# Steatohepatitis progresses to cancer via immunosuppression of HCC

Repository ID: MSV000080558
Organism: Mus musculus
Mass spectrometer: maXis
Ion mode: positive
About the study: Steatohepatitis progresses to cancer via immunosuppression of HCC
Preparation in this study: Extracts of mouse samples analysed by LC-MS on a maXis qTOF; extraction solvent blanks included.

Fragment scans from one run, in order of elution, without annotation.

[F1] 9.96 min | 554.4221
top (50-100%) | 376.2751
high (20-50%) | 339.2216 376.7747 554.4249
mid (5-20%) | 207.1355 244.1523 357.2342 377.2779
low (0-5%) | 112.0268 223.0508 321.2165 322.2143 340.2266 378.2737 395.2443

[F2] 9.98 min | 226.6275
top (50-100%) | 164.9847
mid (5-20%) | 83.0845 84.0545 95.0866 109.1064 111.1114 114.0886 116.9617 145.9905 151.1500 162.9895 165.1759 166.9967 168.9862 170.0275 174.9857 186.0181 187.9972

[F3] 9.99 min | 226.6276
top (50-100%) | 164.9840
high (20-50%) | 97.0993 111.1147 121.0995
mid (5-20%) | 85.0971 111.9667 113.9616 116.9497 133.9722 144.9552 154.9510 165.9923 166.9825 184.0282 184.9867 186.0101 187.9975 215.1147

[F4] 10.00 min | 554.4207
top (50-100%) | 376.2754
high (20-50%) | 339.2218 376.7762 554.4239
mid (5-20%) | 244.1512 357.2336 377.2735
low (0-5%) | 112.0266 131.0023 207.1324 223.0475 321.2125 322.2192 345.2371 376.1699 377.7755 395.2459 413.2556

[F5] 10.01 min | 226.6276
top (50-100%) | 164.9846 187.9988
high (20-50%) | 184.0242
mid (5-20%) | 95.0805 97.0997 107.0820 151.1126 153.1263 156.9611 157.9811 161.9722 163.9885 166.9853 184.9836 200.9483 206.1158 208.1664 225.1099

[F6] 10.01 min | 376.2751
top (50-100%) | 376.2743
high (20-50%) | 265.2477 339.2227
mid (5-20%) | 107.0851 112.0282 130.9992 223.0490 244.1521 247.2440 321.2091 335.1673 339.2895 340.2232 340.2847 341.2178 357.2305 357.3005 358.2202

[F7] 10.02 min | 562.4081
top (50-100%) | 265.2522 339.2906 355.1975 384.2653 385.2607 411.2180
high (20-50%) | 95.0836 337.1875 357.2987 383.7649 384.7645 386.2623 412.2251 413.2197 559.4117 560.3967
mid (5-20%) | 123.1141 184.0843

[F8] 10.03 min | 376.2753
top (50-100%) | 339.2205 376.2766
mid (5-20%) | 127.9848 139.1186 198.1322 223.0520 247.2423 265.2454 321.2106 330.0152 333.1535 335.1670 353.1754 354.1726 355.1860 356.2685 357.2934 374.2793

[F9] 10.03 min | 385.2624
top (50-100%) | 265.2527 355.1958
high (20-50%) | 339.2923 383.2703
mid (5-20%) | 131.0384 135.1179 142.9770 148.0571 174.9885 177.1726 205.0186 213.0376 227.0280 231.0139 301.0947 354.1968 355.1596 357.3010

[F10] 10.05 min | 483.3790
top (50-100%) | 483.3824
high (20-50%) | 481.3683
mid (5-20%) | 425.2890 481.2993
low (0-5%) | 143.0906 162.1359 171.1251 193.0847 227.2047 255.1814 323.2165 339.2278 339.2855 422.2131 422.3623 437.0589 458.2642 481.2162

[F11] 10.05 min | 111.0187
top (50-100%) | 87.0031 96.0094 97.0078 99.0125
high (20-50%) | 77.9972 88.0025 100.0122
mid (5-20%) | 86.9827 89.0013 90.9458 96.9517 98.0167 98.9331 99.9445 105.0150 106.0122 108.0179 109.0216

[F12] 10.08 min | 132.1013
top (50-100%) | 121.9653
high (20-50%) | 86.0937 132.0999
mid (5-20%) | 107.9421 113.9624 123.9612
low (0-5%) | 90.9016 97.0077 111.0122 120.0269

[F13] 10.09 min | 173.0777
top (50-100%) | 173.0776
high (20-50%) | 131.9290 149.9455
mid (5-20%) | 130.0450 130.0632 132.0060 150.0131 167.9489

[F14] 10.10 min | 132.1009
top (50-100%) | 121.9644
high (20-50%) | 86.0951 132.1004
mid (5-20%) | 110.0113 111.0198 113.9631 122.9697 123.9649
low (0-5%) | 89.9100 91.9612 103.0501 103.0812 115.0921

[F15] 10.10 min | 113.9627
top (50-100%) | 90.9988 100.0045 100.9423 113.9609
high (20-50%) | 90.9439 90.9604 104.0040 108.9608
mid (5-20%) | 90.0000 91.9995 102.9964

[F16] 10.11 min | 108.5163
top (50-100%) | 87.0003 96.0102 98.9437
high (20-50%) | 80.9398 98.0105 99.0174 105.0137

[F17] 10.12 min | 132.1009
top (50-100%) | 121.9647
high (20-50%) | 86.0947 132.1009
mid (5-20%) | 87.0969 109.9146 113.9628 123.9649
low (0-5%) | 103.9573 107.9454 111.0164 122.9580 127.9500

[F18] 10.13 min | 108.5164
top (50-100%) | 96.0079
high (20-50%) | 87.0043
mid (5-20%) | 86.0045 88.0014 90.9026 90.9398 98.0124 101.0119

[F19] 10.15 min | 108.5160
top (50-100%) | 87.0020 98.0106
high (20-50%) | 76.9994 89.0070 95.0096 96.0075 105.0132
mid (5-20%) | 86.0050 98.9373

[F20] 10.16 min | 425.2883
top (50-100%) | 425.2872
high (20-50%) | 165.0879
mid (5-20%) | 123.1161 155.0103 176.0831 183.0445 205.1202 219.1385
low (0-5%) | 109.0988 163.9362 184.0450 185.0974 189.1035 195.0695 201.0515 295.1481 327.2605 337.1405

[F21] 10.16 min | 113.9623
top (50-100%) | 90.9985 103.0131 113.9635
high (20-50%) | 89.9992 90.9445 99.0013 100.0020 102.0077 104.0111
mid (5-20%) | 94.9998 100.9375

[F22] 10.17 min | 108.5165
top (50-100%) | 77.9950 86.0050 86.9701 87.0018 89.0055 96.0074 98.0130 98.9450 100.0132
mid (5-20%) | 80.9268

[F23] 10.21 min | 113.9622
top (50-100%) | 90.9986 91.9974 100.9441 113.9600
high (20-50%) | 90.9411 99.0091 100.0050 103.9468 109.9560
mid (5-20%) | 102.0851

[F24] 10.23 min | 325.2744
top (50-100%) | 279.2332 325.2764
high (20-50%) | 81.0687 95.0832 123.1176 147.1148 183.1458 323.2544
mid (5-20%) | 83.0841 99.0807 155.1051 167.1308 169.1242 196.0220 219.1766 261.2234 302.9101 305.9218

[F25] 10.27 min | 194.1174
top (50-100%) | 194.1193
high (20-50%) | 151.9472 153.9499 169.9608 171.9621
mid (5-20%) | 83.0828 97.1001 107.9571 109.9573 129.9939 130.9298 135.0450 137.0529 164.9883 165.1402 170.9602 190.9816 191.1191

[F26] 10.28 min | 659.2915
top (50-100%) | 659.2889
mid (5-20%) | 339.2865 340.2910 345.2127 363.2192
low (0-5%) | 217.1187 219.1054 281.2150 337.2775 347.2641 348.2628 351.2259 369.2012 578.5173 622.8998 640.2290 656.4538 657.4736

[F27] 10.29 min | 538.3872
top (50-100%) | 397.3690 538.3885
high (20-50%) | 398.3753 536.2812
mid (5-20%) | 142.0233 196.1472 216.0711 318.2210 366.3711 453.3399 496.2861 519.4104 520.3712 521.3851 535.2511 535.2863 535.3943 536.3864

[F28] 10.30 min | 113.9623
top (50-100%) | 90.9999 113.9617
high (20-50%) | 90.9431 100.0055 100.9413 102.0115
mid (5-20%) | 108.9543

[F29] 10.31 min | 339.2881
top (50-100%) | 339.2890
high (20-50%) | 337.2757
mid (5-20%) | 76.0730 81.0672 131.0861 150.0973 179.0340 236.9568 285.1282 291.8888 295.0622 319.0844 321.3136 326.7321 329.7744 337.1108 337.2068 337.2358

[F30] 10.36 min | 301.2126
top (50-100%) | 301.2129
mid (5-20%) | 83.0838 136.0458 136.0822 141.1266 181.9212 209.1270 213.9571 245.1385 255.2108 257.2421 259.2570 261.1397 262.2625 264.2850 276.2641 285.1467 294.9152

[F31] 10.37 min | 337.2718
top (50-100%) | 337.2697
mid (5-20%) | 95.0851 296.1395 314.2061 331.2245 332.2117 335.2318
low (0-5%) | 114.0887 139.1076 195.0080 223.2063 235.1634 290.1719 295.2027 313.2041 318.3029 333.2209 335.1431

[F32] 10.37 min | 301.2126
top (50-100%) | 301.2124
mid (5-20%) | 258.2497
low (0-5%) | 82.0713 91.0515 97.1002 123.0815 137.1295 160.1438 196.1813 202.1837 217.0590 240.2421 257.2529 258.8377 276.2556 277.2737

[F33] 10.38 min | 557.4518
top (50-100%) | 301.2124
mid (5-20%) | 302.2149
low (0-5%) | 555.3672 557.4516

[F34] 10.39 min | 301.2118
top (50-100%) | 258.2534 301.2149
high (20-50%) | 240.2391
mid (5-20%) | 85.0997 110.1039 123.1141 125.1326 168.1461 172.9851 183.0914 217.1286 239.1886 257.2383 259.2551 263.8471 279.8668 285.0738 299.2564

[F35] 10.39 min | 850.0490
top (50-100%) | 807.9976
high (20-50%) | 850.0438
mid (5-20%) | 675.9802 809.0078
low (0-5%) | 313.2098 426.3181 451.9538 533.1921 543.9658 563.9752 667.8732 810.0138 847.5245 847.5692

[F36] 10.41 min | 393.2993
top (50-100%) | 393.2970
mid (5-20%) | 140.0015 153.0214 167.0107 329.1747 331.1960 347.1900 349.1954 350.1957 351.2976 352.1928 353.2922 365.1959 366.1997 367.1972 370.2037 372.2038 373.1943

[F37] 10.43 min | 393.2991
top (50-100%) | 393.2993
high (20-50%) | 347.1897 351.2866
mid (5-20%) | 173.0093 189.0049 311.1661 327.1637 329.1785 331.1752 349.1897 364.2299 366.2022 367.2051 370.2049 372.1975 391.3215 391.3503
low (0-5%) | 351.1814

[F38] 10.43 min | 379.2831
top (50-100%) | 379.2832
high (20-50%) | 377.2669
mid (5-20%) | 313.2048 331.2171
low (0-5%) | 80.9472 168.1378 181.0367 187.1537 247.0937 247.1239 295.2006 314.2135 331.1837 341.2028 345.2914 350.2262 367.7306 377.1945

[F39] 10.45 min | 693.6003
top (50-100%) | 351.2882 365.3025
high (20-50%) | 352.2940
mid (5-20%) | 363.2897 366.3066
low (0-5%) | 351.2299 352.2328 690.4995 691.4697

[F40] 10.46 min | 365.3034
top (50-100%) | 365.3041
high (20-50%) | 363.2893
low (0-5%) | 130.0447 143.0154 151.0977 157.0827 169.0188 223.0357 226.0330 233.1720 239.0390 249.0638 300.6794 300.9247 361.2256 362.8021 363.1188 363.7364

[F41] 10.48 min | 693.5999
top (50-100%) | 351.2881
high (20-50%) | 365.3021
mid (5-20%) | 337.2080 352.2930 363.2878 364.2872 366.3083 645.2297 690.4453 690.5100 691.4628 691.5093 693.5897
low (0-5%) | 141.0719 311.2977 383.1382 619.6465 690.0629

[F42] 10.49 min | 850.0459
top (50-100%) | 807.9965
high (20-50%) | 850.0488
mid (5-20%) | 299.9286 451.9548 471.9595 583.9865 676.0012 734.7328 808.9985 847.5095 847.5770
low (0-5%) | 256.9689 289.1437 324.9566 572.2192 612.3071 639.0074 814.6899

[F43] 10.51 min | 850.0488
top (50-100%) | 808.0024
high (20-50%) | 850.0495
mid (5-20%) | 184.0712 232.7859 563.9577 651.3025 675.9818 808.9731 809.0128 810.2983 846.5784 847.5337
low (0-5%) | 277.2117 376.1851 431.9526 560.3334 846.4305 847.4479

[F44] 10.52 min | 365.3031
top (50-100%) | 365.3040
high (20-50%) | 363.2867
low (0-5%) | 81.0683 122.9535 123.1138 153.0226 159.1232 172.0296 180.0520 204.9547 223.0787 255.1580 283.2642 305.1447 318.9160 339.2184 341.2293 363.1779

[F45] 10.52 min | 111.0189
top (50-100%) | 87.0024 88.0025 97.0089 99.0124 106.0135
high (20-50%) | 96.0075 100.0101
mid (5-20%) | 83.9956 98.0058 105.0129 107.0838

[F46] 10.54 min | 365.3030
top (50-100%) | 363.2878 365.3036
low (0-5%) | 339.2224 363.1726 363.2348

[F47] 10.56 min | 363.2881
top (50-100%) | 363.2880
mid (5-20%) | 339.2255
low (0-5%) | 97.0951 122.1066 149.0238 149.1294 173.0520 177.1307 260.1399 265.2177 268.2713 269.1971 293.2039 337.1997 340.2249 345.1641 351.2591 357.2267

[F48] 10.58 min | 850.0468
top (50-100%) | 808.0018
high (20-50%) | 850.0475
mid (5-20%) | 675.9791 809.0031
low (0-5%) | 184.0728 245.9372 319.9365 411.9404 431.9531 543.9631 563.9583 655.9812 676.9823 695.9777 807.9091 810.0073

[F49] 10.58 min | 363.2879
top (50-100%) | 363.2883
mid (5-20%) | 85.1008 97.0995 135.1180 223.0913 232.1224 249.1134 339.2208 341.2430 342.6740 343.3004 356.8349 361.1566 361.2813
low (0-5%) | 151.1432 324.0441 345.1659

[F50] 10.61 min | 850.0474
top (50-100%) | 808.0026
mid (5-20%) | 675.9744 809.0045 850.0483
low (0-5%) | 245.9366 319.9331 451.9516 543.9544 563.9703 655.9734 809.9903

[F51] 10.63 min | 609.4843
top (50-100%) | 327.2271
mid (5-20%) | 184.0738 328.2320 606.4444
low (0-5%) | 329.2337 458.2340 606.5483 607.4500

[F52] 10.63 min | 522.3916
top (50-100%) | 522.3956
high (20-50%) | 350.3743
mid (5-20%) | 88.0381 151.1567 155.0133 184.0706 233.1942 277.2266 290.2207 318.0037 341.3046 351.3304 351.3799 368.3811 369.3872 501.3913 519.3947 520.3682

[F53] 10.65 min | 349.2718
top (50-100%) | 349.2727
mid (5-20%) | 347.2568
low (0-5%) | 113.0919 200.2031 207.1737 223.0238 284.0425 305.2542 306.2549 307.2684 327.2844 328.2841 345.9787 346.1580 346.2917 347.3287

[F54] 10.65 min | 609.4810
top (50-100%) | 327.2275
mid (5-20%) | 184.0743 328.2304 606.4391
low (0-5%) | 591.4435 607.3399 607.3941 607.4683

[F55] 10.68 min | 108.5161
top (50-100%) | 86.9955 97.0082 98.9461

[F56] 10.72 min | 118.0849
top (50-100%) | 118.0843
mid (5-20%) | 76.9294 93.9985 101.0523

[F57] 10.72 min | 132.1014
top (50-100%) | 121.9651
high (20-50%) | 86.0938 132.1007
low (0-5%) | 78.9944 89.9016 90.9018 98.0037 111.0175 113.9555 115.9656 121.9398 122.9706 123.9637

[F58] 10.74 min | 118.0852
top (50-100%) | 118.0847
mid (5-20%) | 76.9237 98.9485 106.0064 108.9467
low (0-5%) | 85.9445

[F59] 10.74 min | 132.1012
top (50-100%) | 121.9644
high (20-50%) | 86.0945 132.1003
mid (5-20%) | 123.9649
low (0-5%) | 74.9336 88.9990 104.0073 116.9654 120.0263 121.9367

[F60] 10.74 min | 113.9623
top (50-100%) | 81.9910 82.9908 83.0641 91.0006 101.0067 102.0085 103.0116 104.0045 112.0181 113.9619
high (20-50%) | 87.0330 90.9476 100.9407

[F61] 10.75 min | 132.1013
top (50-100%) | 121.9652
high (20-50%) | 86.0938 132.1017
mid (5-20%) | 113.9621 120.0259 121.0212
low (0-5%) | 100.9341 108.9125

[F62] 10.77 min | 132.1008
top (50-100%) | 121.9662
high (20-50%) | 86.0946
mid (5-20%) | 109.0175 123.9634 132.0999
low (0-5%) | 78.9911 90.9524 97.0104 98.0154 103.9527 106.0129 111.0187 121.0232 122.9621

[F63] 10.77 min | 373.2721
top (50-100%) | 373.2714
mid (5-20%) | 80.9448 154.1549 155.0566 175.0354 220.0533 226.0130 258.2374 261.1848 265.2254 268.0736 271.1212 303.0180 355.2668 365.2054 370.3830 371.1551 371.2882

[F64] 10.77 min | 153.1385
top (50-100%) | 153.1381
mid (5-20%) | 85.0740 100.9302 107.9565 108.9612 135.9173
low (0-5%) | 109.9565

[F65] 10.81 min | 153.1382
top (50-100%) | 153.1380
mid (5-20%) | 107.9563 119.0704 125.0908 133.9285
low (0-5%) | 106.9459

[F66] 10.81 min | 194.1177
top (50-100%) | 194.1203
high (20-50%) | 135.0437 153.9494 169.9600
mid (5-20%) | 113.9355 140.0009 151.9505 167.9783 171.9690 172.9780 174.9581 181.1562 192.1282
low (0-5%) | 107.9530

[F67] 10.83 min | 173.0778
top (50-100%) | 173.0762
high (20-50%) | 149.9396
mid (5-20%) | 118.0592 130.0623 131.9287 137.9639 148.9922 153.9571 154.9662 155.9752 156.0404 167.9553

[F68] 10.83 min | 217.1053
top (50-100%) | 217.1046
mid (5-20%) | 90.9746 133.9275 141.0422 151.9407 153.9428 158.0585 158.9716 177.0079
low (0-5%) | 174.9611

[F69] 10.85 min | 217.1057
top (50-100%) | 217.1066
mid (5-20%) | 133.9253 134.9283 135.9218 174.9542 192.9650 193.9829 215.0520
low (0-5%) | 153.9362

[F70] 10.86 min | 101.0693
top (50-100%) | 101.0695
mid (5-20%) | 88.9992 97.0230 97.9834

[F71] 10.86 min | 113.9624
top (50-100%) | 90.9999 113.9619
high (20-50%) | 89.9456 91.9975 99.0060 107.9917
mid (5-20%) | 90.9438 100.9395 102.0084 102.9553 103.0098 111.0100

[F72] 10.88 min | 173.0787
top (50-100%) | 173.0760
high (20-50%) | 149.9365
mid (5-20%) | 107.9716 124.0741 127.9667 130.0601 131.9277 149.9568 150.9422 150.9748
low (0-5%) | 130.9626 132.9280 149.9122 150.1732 163.9738 167.9534

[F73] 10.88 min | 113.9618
top (50-100%) | 113.9629
high (20-50%) | 74.9327 85.0747 85.9915 89.9491 90.9475 90.9988 91.9981 93.0032 99.0013 100.0045 103.0097

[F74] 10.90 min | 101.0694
top (50-100%) | 101.0700
mid (5-20%) | 90.9470 98.0023
